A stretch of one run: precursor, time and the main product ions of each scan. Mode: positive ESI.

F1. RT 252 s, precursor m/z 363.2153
119.085 61
170.074 72
209.113 56
229.080 64
242.037 62
242.901 58
244.181 93
271.949 68
315.199 72
343.220 62
343.696 75
360.992 61
361.239 90
363.213 999

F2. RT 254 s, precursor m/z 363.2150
198.021 66
226.951 67
236.126 60
249.143 57
267.127 58
276.139 71
289.043 63
308.162 102
351.964 69
355.013 58
356.833 64
361.239 112
361.272 57
363.215 999

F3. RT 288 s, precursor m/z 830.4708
259.139 38
350.883 35
411.189 33
451.209 30
599.245 33
647.344 52
685.455 42
700.415 32
708.367 33
710.690 39
713.377 49
731.386 69
764.931 45
830.469 999

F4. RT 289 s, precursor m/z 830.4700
119.907 25
226.956 27
452.224 33
637.309 23
646.355 58
648.337 29
708.346 39
709.376 23
713.379 39
714.413 29
731.403 40
732.396 23
740.258 23
830.467 999

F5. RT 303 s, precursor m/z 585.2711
268.926 54
331.990 52
352.245 49
439.208 211
439.289 49
441.226 59
483.207 98
497.218 54
498.229 62
509.990 55
512.234 98
513.226 59
556.233 65
585.271 999

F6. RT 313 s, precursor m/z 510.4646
198.229 93
278.087 82
350.182 78
350.378 124
351.384 110
392.389 129
409.459 82
431.210 83
442.141 85
451.424 136
469.208 96
478.269 94
508.287 138
510.464 999

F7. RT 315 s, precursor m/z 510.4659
95.954 119
97.103 187
133.034 105
175.030 117
240.235 124
240.272 111
267.957 146
350.377 317
392.389 251
409.415 274
410.423 150
428.186 103
478.787 105
510.463 999

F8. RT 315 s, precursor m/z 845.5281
207.137 78
326.163 62
362.926 63
440.147 60
459.279 60
620.253 65
640.864 62
662.252 60
788.391 75
798.497 60
799.875 62
807.988 96
828.382 60
845.521 999

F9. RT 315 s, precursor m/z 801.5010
163.112 67
263.197 63
376.180 60
413.264 46
467.155 48
489.131 42
536.228 44
549.464 49
581.116 41
583.849 46
678.771 58
713.168 44
797.671 43
801.499 999

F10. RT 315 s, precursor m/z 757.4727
58.985 70
156.985 70
173.019 80
217.092 84
323.867 83
350.886 73
437.105 86
468.196 72
486.871 80
524.966 108
676.393 81
678.698 87
755.317 72
757.470 999

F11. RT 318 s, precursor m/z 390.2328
107.970 62
220.932 84
257.913 83
277.066 67
289.186 62
316.083 78
349.178 94
351.159 62
354.171 67
359.214 70
370.290 75
373.127 106
387.218 88
390.228 999

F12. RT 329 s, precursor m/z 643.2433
259.123 78
288.920 135
362.237 83
373.180 91
521.230 138
539.229 137
548.145 92
550.248 86
552.070 81
565.206 94
585.238 83
626.230 100
641.362 79
643.240 999

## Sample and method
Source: Cyanobacteria
MS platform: maXis
Preparation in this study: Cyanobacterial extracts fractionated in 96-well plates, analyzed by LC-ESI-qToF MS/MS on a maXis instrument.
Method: LC-ESI-qToF MS/MS, maXis
Data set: Cyanobacteria
Accession: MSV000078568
